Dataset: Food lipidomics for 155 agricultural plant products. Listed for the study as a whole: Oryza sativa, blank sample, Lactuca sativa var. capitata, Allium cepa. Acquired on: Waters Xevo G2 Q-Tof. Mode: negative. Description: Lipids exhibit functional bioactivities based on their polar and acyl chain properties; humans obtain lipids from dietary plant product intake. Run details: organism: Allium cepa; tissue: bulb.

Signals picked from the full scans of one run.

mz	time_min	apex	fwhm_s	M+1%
139.008	9.92	2.1e2	4	-
221.844	9.92	1.8e2	1	-
670.455	9.93	6.2e2	5	-
142.886	9.93	3.3e2	1	-
692.440	9.93	2.3e2	2	-
257.825	9.93	2.1e2	2	-
157.930	9.93	1.9e2	3	-
197.812	9.94	3.5e2	3	-
199.805	9.95	4.6e2	3	-
672.470	9.95	4.0e2	2	-
182.836	9.95	2.2e2	2	-
112.044	9.95	1.9e2	2	-
159.977	9.95	2.4e2	1	-
123.058	9.96	4.3e2	2	-
124.050	9.97	2.8e2	2	-
106.041	9.97	4.7e2	2	-
697.478	9.97	4.2e2	3	-
195.812	9.97	3.1e2	2	-
146.881	9.97	2.4e2	2	-
322.718	10.00	3.9e2	2	-
122.040	10.00	2.8e2	2	-
148.057	10.00	2.5e2	3	-
1255.095	10.00	2.4e2	1	-
142.888	10.00	2.1e2	2	-
318.713	10.00	1.7e2	3	-
692.441	10.01	3.4e2	2	-
127.049	10.01	2.2e2	2	-
672.460	10.02	3.1e2	4	-
197.810	10.02	5.0e2	3	-
324.721	10.02	2.3e2	2	-
282.926	10.02	2.0e2	2	-
729.419	10.02	2.0e2	3	-
485.288	10.02	2.0e2	2	-
124.050	10.02	4.2e2	3	-
239.065	10.03	2.2e2	2	-
187.944	10.03	2.4e2	3	-
144.880	10.04	6.6e2	3	-
324.712	10.05	3.1e2	5	-
670.445	10.05	6.1e2	2	-
694.456	10.05	2.8e2	2	-
221.842	10.06	1.9e2	5	-
197.813	10.07	4.8e2	2	-
162.842	10.07	1.9e2	1	-
159.978	10.07	1.9e2	2	-
201.958	10.07	1.8e2	3	-
696.473	10.08	4.6e2	2	-
123.056	10.08	3.6e2	2	-
124.054	10.08	2.7e2	3	-
727.414	10.08	1.8e2	2	-
142.886	10.09	3.0e2	1	-
693.436	10.10	6.0e2	1	-
695.461	10.10	5.3e2	3	-
692.439	10.10	3.9e2	2	-
672.473	10.11	6.0e2	4	-
195.812	10.11	5.5e2	3	-
322.715	10.11	4.2e2	2	-
182.841	10.12	2.4e2	2	-
219.850	10.13	4.7e2	2	-
101.932	10.13	3.3e2	2	-
121.042	10.13	2.1e2	3	-
320.713	10.14	5.9e2	3	-
187.941	10.14	3.1e2	2	-
106.039	10.14	3.2e2	3	-
221.847	10.14	2.8e2	4	-
124.054	10.14	1.9e2	1	-
732.445	10.15	3.3e2	2	-
672.470	10.16	2.8e2	1	-
322.712	10.16	3.9e2	1	-
694.438	10.16	3.0e2	2	-
754.421	10.16	1.8e2	3	-
673.483	10.16	1.8e2	2	-
182.841	10.16	4.1e2	1	-
697.484	10.17	4.5e2	2	-
142.877	10.17	4.0e2	1	-
127.051	10.17	1.7e2	1	-
144.882	10.17	4.8e2	5	-
124.052	10.17	2.4e2	1	-
146.965	10.18	3.1e2	2	-
670.458	10.18	6.2e2	3	-
231.932	10.18	5.4e2	2	-
134.037	10.19	2.4e2	2	-
120.056	10.19	2.4e2	2	-
769.442	10.19	2.0e2	1	-
187.943	10.19	2.8e2	3	-
101.933	10.19	2.6e2	3	-
695.467	10.19	4.8e2	3	38
195.813	10.19	3.4e2	2	-
144.879	10.20	3.4e2	3	-
320.717	10.21	5.4e2	5	-
692.444	10.21	2.8e2	2	-
322.714	10.21	6.1e2	4	-
110.036	10.21	2.7e2	4	-
144.883	10.21	3.8e2	5	-
261.996	10.21	2.5e2	2	-
672.468	10.22	2.0e2	2	-
137.007	10.22	2.6e2	3	-
199.805	10.22	2.4e2	5	-
120.058	10.23	2.3e2	1	-
124.055	10.23	1.9e2	2	-
123.057	10.23	2.4e2	2	-
142.884	10.24	4.3e2	1	-
318.725	10.24	2.2e2	2	-
695.469	10.24	3.6e2	6	-
691.436	10.24	6.4e2	5	-
134.038	10.24	2.0e2	2	-
195.809	10.25	3.4e2	2	-
219.843	10.25	3.3e2	4	-
754.439	10.25	2.7e2	1	-
197.808	10.26	4.0e2	2	-
124.050	10.26	2.9e2	4	-
485.283	10.26	2.9e2	5	-
692.435	10.26	2.3e2	2	-
672.471	10.26	2.8e2	2	-
673.471	10.27	2.9e2	3	-
142.888	10.27	2.8e2	2	-
106.042	10.27	2.6e2	2	-
136.044	10.27	4.2e2	1	-
127.054	10.28	2.1e2	4	-
320.714	10.29	6.6e2	2	-
691.446	10.30	5.8e2	2	-
187.942	10.30	2.0e2	7	-
144.881	10.31	3.5e2	1	-
107.025	10.31	2.0e2	2	-
671.470	10.31	6.3e2	3	-
199.803	10.31	3.3e2	4	-
670.455	10.32	5.3e2	8	-
182.838	10.32	1.8e2	2	-
693.460	10.33	5.7e2	3	-
697.469	10.33	3.5e2	3	-
694.455	10.33	3.0e2	1	-
695.452	10.34	3.4e2	3	-
146.967	10.34	2.1e2	2	-
672.467	10.34	3.8e2	4	-
195.814	10.34	3.8e2	3	-
157.930	10.34	2.0e2	3	-
324.716	10.35	2.2e2	2	-
182.836	10.36	3.7e2	1	-
221.839	10.36	2.2e2	2	-
691.426	10.36	5.6e2	2	-
671.463	10.36	6.4e2	4	-
697.490	10.36	3.8e2	2	-
187.939	10.37	2.3e2	2	-
197.806	10.37	5.2e2	3	-
693.450	10.38	5.1e2	2	-
123.060	10.38	3.6e2	2	-
221.842	10.39	2.1e2	2	-
219.845	10.39	3.0e2	1	-
124.051	10.39	2.8e2	2	-
127.048	10.39	1.7e2	3	-
691.436	10.40	6.2e2	9	-
106.042	10.40	2.9e2	3	-
187.944	10.40	2.5e2	2	-
694.459	10.40	2.4e2	2	-
148.049	10.40	1.9e2	3	-
150.068	10.40	3.1e2	1	-
693.465	10.41	3.7e2	2	-
144.880	10.41	3.7e2	2	-
219.851	10.41	2.3e2	2	-
124.056	10.41	2.4e2	2	-
320.717	10.41	3.8e2	1	-
197.812	10.42	3.5e2	3	-
136.053	10.42	1.8e2	2	-
146.966	10.42	2.1e2	1	-
769.428	10.43	2.6e2	2	-
672.473	10.43	3.0e2	5	58
322.715	10.44	5.3e2	5	-
694.439	10.44	2.4e2	1	-
937.547	10.44	1.8e2	2	-
672.461	10.45	3.3e2	2	-
734.471	10.45	2.8e2	3	-
106.041	10.45	2.5e2	1	-
142.880	10.46	3.8e2	4	-
693.440	10.46	6.1e2	2	-
195.815	10.46	3.0e2	3	-
692.423	10.46	2.6e2	3	-
107.026	10.47	3.1e2	3	-
693.452	10.47	4.2e2	8	-
123.057	10.47	2.9e2	6	-
754.429	10.47	2.1e2	2	-
127.048	10.47	1.8e2	3	-
485.275	10.48	2.8e2	2	-
697.474	10.48	2.8e2	3	-
756.436	10.49	1.8e2	2	-
113.000	10.49	2.7e2	2	-
148.052	10.49	2.7e2	2	-
201.959	10.49	2.3e2	3	-
694.434	10.50	3.4e2	2	-
324.712	10.50	2.8e2	4	-
124.051	10.50	1.9e2	3	-
187.944	10.50	5.4e2	4	-
110.032	10.50	2.5e2	3	-
120.058	10.50	2.0e2	2	-
320.715	10.51	2.7e2	2	-
144.882	10.51	4.9e2	6	-
195.810	10.51	3.1e2	2	-
322.719	10.51	2.8e2	1	-
123.057	10.51	2.7e2	4	-
672.471	10.52	4.7e2	2	-
789.404	10.52	3.1e2	3	-
146.967	10.52	2.8e2	1	-
142.882	10.52	2.4e2	1	-
318.722	10.52	2.1e2	3	-
197.806	10.53	4.4e2	2	-
696.470	10.53	1.9e2	1	-
485.286	10.53	3.2e2	2	-
219.850	10.53	2.5e2	1	-
695.473	10.54	4.5e2	2	-
113.002	10.55	2.2e2	2	-
142.884	10.56	3.0e2	3	-
697.484	10.56	5.1e2	3	-
197.812	10.57	3.8e2	2	-
144.876	10.57	2.8e2	2	-
127.051	10.58	2.4e2	2	-
199.804	10.58	4.0e2	5	-
182.838	10.58	2.8e2	5	-
197.808	10.59	3.5e2	1	-
187.937	10.59	3.3e2	3	-
134.035	10.59	2.7e2	3	-
320.709	10.59	5.8e2	2	-
221.841	10.59	3.4e2	1	-
195.813	10.59	2.6e2	2	-
694.455	10.59	2.6e2	4	-
324.713	10.59	1.8e2	2	-
696.480	10.60	3.4e2	2	-
322.713	10.60	6.7e2	4	-
144.884	10.60	4.4e2	3	-
123.054	10.60	2.2e2	3	-
195.812	10.61	4.1e2	3	-
146.964	10.61	2.3e2	3	-
672.465	10.61	3.6e2	2	-
134.892	10.61	2.6e2	2	-
121.027	10.61	1.8e2	2	-
101.930	10.63	4.1e2	2	-
293.181	10.63	1.9e2	2	-
125.036	10.63	2.6e2	2	-
124.052	10.63	2.3e2	3	-
693.448	10.64	5.5e2	4	-
670.461	10.65	5.2e2	1	-
693.439	10.65	4.2e2	1	-
692.427	10.66	5.0e2	1	-
320.718	10.66	4.9e2	2	-
673.477	10.66	2.3e2	1	-
691.434	10.66	6.2e2	2	-
324.706	10.66	3.1e2	2	-
187.943	10.66	2.6e2	5	-
221.844	10.67	2.5e2	4	-
130.041	10.67	2.3e2	2	-
159.977	10.68	2.9e2	3	-
485.289	10.68	2.2e2	2	-
754.424	10.68	3.6e2	1	-
110.039	10.68	3.1e2	3	-
694.464	10.68	2.6e2	3	-
194.082	10.68	1.9e2	3	-
231.929	10.68	2.3e2	3	-
137.013	10.69	3.3e2	3	-
120.056	10.69	1.7e2	2	-
692.445	10.69	2.4e2	2	-
134.895	10.70	2.5e2	3	-
320.715	10.70	3.8e2	3	-
136.050	10.70	3.2e2	2	-
221.842	10.70	2.4e2	2	-
139.006	10.70	2.4e2	2	-
101.935	10.70	2.1e2	1	-
134.036	10.70	2.0e2	5	-
693.438	10.71	4.6e2	2	-
182.833	10.71	3.6e2	1	-
142.886	10.71	2.5e2	3	-
197.809	10.72	4.3e2	4	-
195.809	10.72	3.1e2	3	-
148.053	10.72	2.2e2	2	-
199.807	10.73	2.2e2	1	-
282.921	10.73	1.8e2	2	-
696.473	10.73	2.8e2	1	-
127.050	10.73	2.0e2	2	-
693.449	10.73	5.0e2	2	49
695.457	10.74	3.5e2	2	-
692.441	10.74	3.3e2	3	-
672.465	10.74	2.9e2	2	-
320.705	10.75	3.8e2	1	-
286.759	10.75	2.0e2	2	-
146.966	10.75	2.5e2	2	-
162.841	10.75	1.9e2	2	-
120.057	10.75	1.8e2	1	-
693.453	10.76	5.7e2	6	-
219.847	10.76	4.5e2	4	-
195.809	10.76	4.6e2	2	-
767.431	10.76	1.9e2	2	-
187.942	10.77	2.2e2	4	-
320.715	10.77	5.8e2	2	-
182.839	10.77	4.5e2	1	-
672.461	10.77	2.6e2	5	-
324.707	10.78	3.1e2	6	-
432.633	10.78	2.2e2	4	-
148.053	10.78	1.7e2	2	-
199.803	10.78	4.6e2	1	-
144.882	10.79	6.2e2	4	-
322.718	10.79	3.2e2	2	-
754.423	10.79	2.2e2	2	-
697.480	10.80	4.6e2	5	-
221.846	10.80	3.2e2	1	-
123.056	10.80	2.4e2	4	-
124.053	10.81	2.9e2	2	-
134.032	10.81	1.8e2	5	-
255.823	10.82	2.5e2	3	-
134.895	10.82	1.8e2	5	-
120.053	10.82	3.3e2	2	-
146.882	10.83	2.9e2	2	-
199.806	10.83	2.8e2	5	-
162.838	10.84	1.9e2	3	-
322.717	10.84	4.7e2	2	-
219.846	10.84	3.1e2	2	-
148.048	10.84	2.1e2	2	-
231.934	10.84	2.0e2	2	-
134.039	10.85	3.5e2	3	-
146.966	10.85	2.2e2	3	-
158.973	10.86	5.0e2	2	-
221.842	10.87	4.6e2	1	-
187.941	10.87	6.5e2	2	-
171.947	10.87	1.9e2	1	-
197.808	10.87	5.2e2	7	-
123.055	10.87	3.9e2	5	-
127.052	10.87	3.6e2	1	-
485.288	10.88	3.7e2	1	-
693.453	10.89	4.2e2	2	-
199.801	10.89	2.8e2	2	-
124.051	10.89	2.7e2	2	-
692.433	10.90	3.6e2	2	-
673.478	10.90	1.9e2	5	-
169.877	10.91	1.8e2	2	-
322.712	10.92	5.0e2	4	-
182.840	10.92	2.5e2	2	-
694.457	10.92	1.8e2	3	-
144.881	10.92	3.6e2	3	-
221.843	10.92	2.5e2	2	-
767.408	10.93	2.3e2	3	-
693.456	10.93	3.3e2	2	-
240.868	10.93	2.0e2	2	-
195.810	10.94	5.1e2	2	-
219.846	10.94	2.6e2	3	-
119.025	10.94	2.0e2	2	-
670.449	10.94	6.6e2	3	-
146.965	10.95	1.8e2	3	-
697.487	10.95	2.4e2	2	-
286.754	10.96	6.1e2	1	-
691.427	10.96	5.4e2	2	-
672.467	10.96	3.3e2	3	-
134.036	10.96	2.6e2	2	-
320.714	10.97	3.9e2	5	-
142.878	10.97	2.6e2	1	-
101.935	10.97	2.2e2	2	-
142.882	10.98	4.2e2	5	-
670.461	10.98	6.5e2	2	-
727.409	10.98	2.7e2	2	-
106.040	10.98	2.5e2	6	-
199.805	10.99	2.5e2	1	-
692.444	10.99	2.0e2	2	-
148.048	10.99	2.1e2	2	-
166.837	10.99	2.0e2	1	-
789.385	11.00	2.9e2	2	-
195.813	11.00	4.3e2	3	-
187.940	11.00	2.0e2	4	-
282.920	11.01	2.4e2	2	-
195.809	11.01	4.6e2	2	-
485.283	11.02	2.4e2	4	-
146.879	11.02	1.9e2	3	-
144.880	11.02	4.8e2	5	-
124.050	11.02	3.4e2	2	-
187.941	11.02	3.0e2	1	-
106.043	11.02	2.5e2	1	-
282.914	11.02	1.9e2	2	-
123.057	11.04	5.2e2	2	-
672.474	11.04	3.1e2	1	-
162.889	11.04	1.9e2	2	-
320.718	11.05	5.3e2	2	-
102.929	11.05	2.9e2	2	-
694.454	11.05	2.5e2	5	-
100.935	11.06	6.1e2	1	-
693.443	11.06	5.3e2	2	-
257.818	11.06	3.8e2	2	-
318.717	11.06	3.1e2	2	-
221.840	11.06	2.6e2	3	-
187.940	11.07	3.7e2	2	-
696.464	11.07	3.1e2	2	-
199.802	11.07	4.6e2	1	-
691.426	11.08	4.2e2	1	-
670.449	11.09	4.9e2	6	-
101.930	11.09	3.1e2	1	-
673.477	11.09	2.3e2	2	-
693.453	11.09	5.7e2	4	-
672.472	11.09	3.0e2	1	-
732.443	11.10	2.3e2	3	-
698.485	11.11	3.3e2	2	-
195.810	11.12	4.1e2	2	-
144.878	11.12	4.0e2	2	-
692.439	11.12	2.8e2	1	-
148.050	11.12	1.8e2	4	-
261.890	11.12	4.7e2	3	-
197.811	11.12	4.2e2	2	-
671.452	11.12	4.5e2	4	-
695.472	11.12	3.7e2	1	-
